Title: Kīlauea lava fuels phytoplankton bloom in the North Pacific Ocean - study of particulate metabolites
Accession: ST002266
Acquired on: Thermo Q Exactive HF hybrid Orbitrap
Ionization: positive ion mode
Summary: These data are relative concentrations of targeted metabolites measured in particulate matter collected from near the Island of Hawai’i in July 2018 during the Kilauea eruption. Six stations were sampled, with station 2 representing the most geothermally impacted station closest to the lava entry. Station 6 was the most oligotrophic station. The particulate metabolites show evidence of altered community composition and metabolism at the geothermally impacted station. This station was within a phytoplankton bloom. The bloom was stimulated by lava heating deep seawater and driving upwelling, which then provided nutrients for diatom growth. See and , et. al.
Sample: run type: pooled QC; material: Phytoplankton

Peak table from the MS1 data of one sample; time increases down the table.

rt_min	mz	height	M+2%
8.55	209.077	9.1e4	-
8.55	201.150	3.3e4	-
8.56	94.546	1.3e5	-
8.56	141.014	9.0e4	-
8.57	276.015	1.0e5	-
8.57	110.522	7.2e5	-
8.58	102.092	7.0e4	-
8.58	222.600	6.1e4	-
8.58	271.003	5.8e4	-
8.58	197.020	5.2e4	-
8.58	240.196	3.9e4	-
8.58	99.014	3.7e4	-
8.58	101.769	3.6e4	-
8.59	111.021	6.0e5	-
8.59	188.563	2.2e5	-
8.59	258.207	4.1e4	-
8.59	180.544	3.8e4	-
8.60	111.522	4.4e4	-
8.61	284.041	5.1e4	-
8.61	183.988	4.8e4	-
8.61	114.017	4.0e4	-
8.61	333.167	6.3e4	-
8.62	156.991	2.1e5	-
8.62	255.123	5.9e4	-
8.62	209.117	4.8e4	-
8.62	237.112	4.7e4	-
8.63	356.243	8.5e4	-
8.63	169.009	6.3e4	-
8.63	317.196	3.5e4	-
8.63	287.397	3.1e4	-
8.64	171.034	3.6e5	-
8.64	245.175	8.9e4	-
8.64	365.175	4.9e4	-
8.64	535.839	3.7e4	-
8.64	112.520	3.1e4	-
8.65	102.026	5.9e4	-
8.65	203.604	3.7e4	-
8.65	95.050	2.2e5	-
8.65	103.534	3.2e4	-
8.65	209.154	3.1e4	-
8.67	111.021	5.4e5	-
8.67	295.227	5.9e4	-
8.67	353.230	5.1e4	-
8.68	156.991	2.3e5	-
8.68	331.248	1.2e5	-
8.68	209.077	1.0e5	-
8.68	313.237	4.0e4	-
8.69	102.092	7.4e4	-
8.69	119.084	3.2e4	-
8.69	102.042	5.8e4	-
8.70	95.050	2.4e5	-
8.70	103.956	2.1e5	-
8.70	102.026	6.0e4	-
8.71	111.021	5.0e5	-
8.71	343.296	1.6e5	-
8.72	156.991	2.2e5	-
8.72	240.232	3.6e4	-
8.72	295.190	3.4e4	-
8.73	188.563	2.4e5	-
8.73	95.050	2.2e5	-
8.73	277.180	6.2e4	-
8.73	179.126	3.2e4	-
8.75	94.546	1.3e5	-
8.75	183.988	4.8e4	-
8.75	95.050	2.1e5	-
8.75	156.991	2.0e5	-
8.75	173.960	3.3e4	-
8.75	90.009	3.2e4	-
8.76	297.242	3.5e4	-
8.76	387.180	9.1e4	-
8.76	404.207	6.3e4	-
8.77	94.546	1.1e5	-
8.77	432.238	4.1e4	-
8.77	120.024	3.6e4	-
8.77	99.014	3.1e4	-
8.77	111.021	5.4e5	-
8.77	209.077	9.4e4	-
8.79	149.060	3.1e4	-
8.80	131.035	3.8e4	-
8.80	156.991	2.1e5	-
8.80	111.023	3.7e4	-
8.81	95.050	2.1e5	-
8.81	140.015	1.0e5	-
8.81	151.005	3.5e4	-
8.82	103.956	1.9e5	-
8.82	304.690	3.2e4	-
8.82	167.070	7.8e4	-
8.82	102.026	5.8e4	-
8.83	156.991	1.9e5	-
8.83	195.102	1.7e5	-
8.83	102.092	6.7e4	-
8.85	494.812	1.2e5	-
8.85	535.839	9.6e4	-
8.85	531.844	5.0e4	-
8.86	195.121	1.7e5	-
8.86	508.828	8.0e4	-
8.86	190.983	4.8e4	-
8.86	536.823	3.4e4	-
8.86	111.021	5.7e5	-
8.86	102.092	6.8e4	-
8.87	102.301	3.3e4	-
8.88	188.563	2.2e5	-
8.89	111.021	5.8e5	-
8.89	288.939	6.4e4	-
8.89	111.021	6.0e5	-
8.89	156.991	2.5e5	-
8.89	183.988	4.3e4	-
8.89	195.020	3.8e4	-
8.90	155.994	2.3e5	-
8.90	295.190	2.1e5	-
8.90	94.546	1.1e5	-
8.90	358.259	3.9e4	-
8.90	249.185	3.9e4	-
8.90	124.046	3.3e4	-
8.91	277.180	1.9e5	-
8.91	141.984	6.1e4	-
8.91	335.183	3.3e4	-
8.92	230.248	8.9e4	-
8.92	102.092	7.7e4	-
8.92	198.017	4.8e4	-
8.92	200.991	5.3e4	-
8.92	169.998	3.2e4	-
8.93	303.884	4.5e5	-
8.93	228.933	2.2e5	-
8.93	494.812	1.8e5	-
8.93	170.469	1.6e5	-
8.93	535.839	1.4e5	-
8.93	508.828	1.2e5	-
8.93	270.910	1.2e5	-
8.93	541.795	1.1e5	-
8.93	287.397	1.1e5	-
8.93	302.886	9.9e4	-
8.93	126.005	9.1e4	-
8.93	345.860	8.9e4	-
8.93	266.884	8.3e4	-
8.93	531.844	7.5e4	-
8.93	212.446	7.4e4	-
8.93	190.983	7.3e4	-
8.93	490.817	7.2e4	-
8.93	275.889	5.6e4	-
8.93	227.935	5.4e4	-
8.93	536.823	5.3e4	-
8.93	658.722	5.2e4	-
8.93	617.695	4.6e4	-
8.93	269.912	4.4e4	-
8.93	267.159	4.1e4	-
8.93	611.739	3.6e4	-
8.93	130.966	3.5e4	-
8.93	324.397	3.5e4	-
8.93	492.816	3.5e4	-
8.93	319.054	2.2e5	-
8.93	209.077	1.4e5	-
8.93	167.548	1.3e5	-
8.93	196.550	5.7e4	-
8.93	372.063	5.6e4	-
8.94	144.138	7.5e4	-
8.94	122.558	3.1e4	-
8.94	188.563	3.8e5	-
8.94	103.038	1.0e5	-
8.94	183.988	5.0e4	-
8.94	189.065	3.6e4	-
8.94	176.554	3.5e4	-
8.95	95.050	3.1e5	-
8.95	189.060	1.1e5	-
8.95	101.769	4.1e4	-
8.95	102.301	3.5e4	-
8.95	214.900	3.5e4	-
8.95	140.143	3.4e4	-
8.95	228.232	5.4e4	-
8.95	187.126	5.4e4	-
8.95	214.115	3.3e4	-
8.96	102.092	8.4e4	-
8.96	111.522	5.6e4	-
8.96	208.575	6.6e5	-
8.96	274.090	8.3e4	-
8.96	193.100	5.3e4	-
8.97	315.191	1.6e5	-
8.97	244.227	6.7e4	-
8.98	148.112	7.2e4	-
8.98	156.991	2.3e5	-
8.98	102.042	5.6e4	-
8.98	134.090	5.3e4	-
8.98	355.175	4.7e4	-
8.99	314.185	6.7e5	4
8.99	135.097	3.1e5	-
8.99	192.096	3.0e5	-
8.99	209.077	1.2e5	-
8.99	167.548	1.1e5	-
8.99	193.102	9.9e4	-
8.99	359.243	8.2e4	-
8.99	249.148	4.7e4	-
8.99	218.157	4.5e4	-
8.99	313.179	1.0e5	-
8.99	307.096	9.1e4	-
9.00	216.096	1.1e5	-
9.00	231.138	4.9e4	-
9.00	136.100	3.2e4	-
9.01	292.959	6.8e4	-
9.01	190.058	5.2e4	-
9.01	199.169	3.1e4	-
9.02	188.563	2.9e5	-
9.02	197.154	3.1e4	-
9.03	123.547	4.5e4	-
9.03	131.035	4.4e4	-
9.04	111.541	3.4e5	-
9.04	179.064	5.2e4	-
9.04	183.988	4.5e4	-
9.04	198.017	4.2e4	-
9.05	197.020	7.1e4	-
9.05	291.123	4.8e4	-
9.05	114.017	3.8e4	-
9.05	163.001	3.5e4	-
9.05	156.991	2.5e5	-
9.05	370.066	1.3e5	-
9.05	99.014	3.5e4	-
9.05	492.817	3.3e4	-
9.05	224.992	3.3e4	-
9.05	617.696	3.2e4	-
9.06	111.541	4.9e5	-
9.06	209.043	2.7e5	-
9.06	221.077	1.1e5	-
9.06	222.600	9.2e4	-
9.06	141.984	6.2e4	-
9.06	317.091	4.5e4	-
9.06	180.544	4.2e4	-
9.06	296.256	4.2e4	-
9.07	256.263	9.4e4	-
9.07	102.092	9.2e4	-
9.07	267.196	4.3e4	-
9.07	209.037	3.9e4	-
9.07	157.028	2.7e5	-
9.07	228.933	1.7e5	-
9.07	273.105	9.9e4	-
9.07	275.450	9.4e4	-
9.07	184.037	7.7e4	-
9.07	490.817	6.7e4	-
9.07	512.822	4.8e4	-
9.07	275.889	4.4e4	-
9.07	269.912	4.1e4	-
9.07	135.992	4.0e4	-
9.07	102.301	3.8e4	-
9.08	109.522	2.5e5	-
9.08	113.036	1.3e5	-
9.08	111.537	8.2e4	-
9.08	190.541	3.9e4	-
9.08	101.769	3.6e4	-
9.08	173.959	3.4e4	-
9.08	188.563	2.6e5	-
9.08	186.222	1.3e5	-
9.08	124.041	8.0e4	-
9.08	274.035	4.7e4	-
9.08	210.035	3.7e4	-
9.09	225.029	2.6e5	-
9.09	95.050	2.5e5	-
9.09	112.037	4.5e4	-
9.09	92.523	3.4e4	-
9.09	196.152	3.2e4	-
9.09	146.032	3.1e4	-
9.09	209.077	1.3e5	-
9.09	212.032	8.6e4	-
9.09	227.201	5.1e4	-
9.09	276.989	4.8e4	-
9.09	161.998	3.2e4	-
9.10	111.021	6.3e5	-
9.10	94.546	1.3e5	-
9.10	129.555	7.7e4	-
9.10	154.005	6.4e4	-
9.10	146.519	5.7e4	-
9.10	531.844	5.5e4	-
9.10	104.031	6.3e5	-
9.10	156.991	2.1e5	-
9.10	170.469	1.3e5	-
9.10	190.983	1.1e5	-
9.10	222.602	6.5e4	-
9.10	209.573	4.3e4	-
9.10	173.989	3.2e4	-
9.11	303.884	3.8e5	-
9.11	494.812	1.9e5	-
9.11	535.839	1.9e5	-
9.11	541.795	1.4e5	-
9.11	287.397	1.0e5	-
9.11	270.910	9.9e4	-
9.11	508.828	7.0e4	-
9.11	179.014	5.1e4	-
9.11	227.935	3.4e4	-
9.12	188.563	2.4e5	-
9.12	94.546	1.4e5	-
9.12	117.028	4.7e4	-
9.12	382.057	4.4e4	-
9.12	208.615	3.5e4	-
9.12	209.190	9.6e4	-
9.12	111.522	6.4e4	-
9.13	95.050	2.4e5	-
9.13	272.222	1.3e5	-
9.13	254.211	8.4e4	-
9.13	398.242	6.2e4	-
9.14	393.286	6.3e5	-
9.14	376.260	6.2e5	4
9.14	167.548	8.9e4	-
9.14	309.170	3.3e4	-
9.14	103.956	2.1e5	-
9.14	421.317	1.2e5	-
9.14	209.077	1.0e5	-
9.14	102.026	5.7e4	-
9.14	228.120	3.9e4	-
9.14	122.536	3.6e4	-
9.15	111.021	5.2e5	-
9.15	111.020	5.0e5	-
9.16	104.071	7.5e4	-
9.16	131.974	3.2e4	-
9.17	286.942	1.7e5	-
9.17	102.301	3.4e4	-
9.18	180.544	3.4e4	-
9.18	199.988	7.2e5	-
9.18	147.031	5.1e5	-
9.18	156.991	2.1e5	-
9.18	303.884	1.1e5	-
9.19	320.057	4.1e4	-
9.20	101.769	3.4e4	-
9.21	209.077	9.4e4	-
9.21	318.300	5.8e5	-
9.22	95.050	2.1e5	-
9.22	90.009	3.3e4	-
9.22	178.123	2.1e5	-
9.22	341.196	5.8e4	-
9.22	289.176	3.4e4	-
9.22	285.133	3.2e4	-
9.23	295.190	2.0e5	-
9.23	288.253	7.7e4	-
9.23	198.017	4.0e4	-
9.23	249.185	3.7e4	-
9.23	414.285	3.5e4	-
9.25	111.021	6.0e5	-
9.25	188.563	2.2e5	-
9.25	156.991	2.0e5	-
9.26	95.050	1.8e5	-
9.27	183.989	3.9e4	-
9.28	102.092	7.6e4	-
9.28	101.769	3.8e4	-
9.28	102.301	3.5e4	-
9.28	99.014	3.2e4	-
9.28	156.991	1.9e5	-
9.29	111.021	5.1e5	-
9.29	102.042	6.2e4	-
9.30	94.546	1.2e5	-
9.30	209.077	8.2e4	-
9.30	244.264	8.6e4	-
9.30	167.548	7.7e4	-
9.31	98.985	4.9e4	-
9.31	415.212	3.3e4	-
9.32	102.092	7.5e4	-
9.32	111.522	4.7e4	-
9.33	197.020	6.5e4	-
9.33	220.079	3.9e4	-
9.34	111.021	5.0e5	-
9.35	200.991	4.6e4	-
9.36	321.242	4.1e4	-
9.36	254.248	8.4e4	-
9.37	200.237	6.0e4	-
9.37	227.201	3.2e4	-
9.37	111.021	5.2e5	-
9.37	156.991	1.9e5	-
9.37	94.546	1.3e5	-
9.37	90.009	3.1e4	-
9.38	303.884	1.3e5	-
9.38	226.180	4.0e4	-
9.38	270.910	3.9e4	-
9.38	302.886	3.7e4	-
9.38	170.469	3.2e4	-
9.38	102.092	7.1e4	-
9.38	102.026	5.4e4	-
9.39	95.050	1.6e5	-
9.39	198.185	6.6e4	-
9.39	103.032	1.8e5	-
9.39	209.077	1.0e5	-
9.40	104.532	7.0e4	-
9.40	198.017	4.0e4	-
9.40	188.563	2.3e5	-
9.40	167.548	8.1e4	-
9.40	243.195	7.1e4	-
9.41	111.021	5.2e5	-
9.41	222.600	6.2e4	-
9.41	460.194	3.8e4	-
9.42	156.991	1.9e5	-
9.42	102.026	6.4e4	-
9.42	209.077	9.1e4	-
9.42	131.035	4.6e4	-
9.43	95.050	2.1e5	-
9.43	244.227	5.1e4	-
9.44	167.548	8.3e4	-
9.44	125.045	6.4e4	-
9.44	192.022	3.5e4	-
9.44	222.600	6.0e4	-
9.44	102.301	3.4e4	-
9.44	99.014	3.2e4	-
9.45	288.253	1.7e5	-
9.45	209.077	7.6e4	-
9.47	111.021	4.9e5	-
9.48	188.563	2.1e5	-
9.48	102.092	7.9e4	-
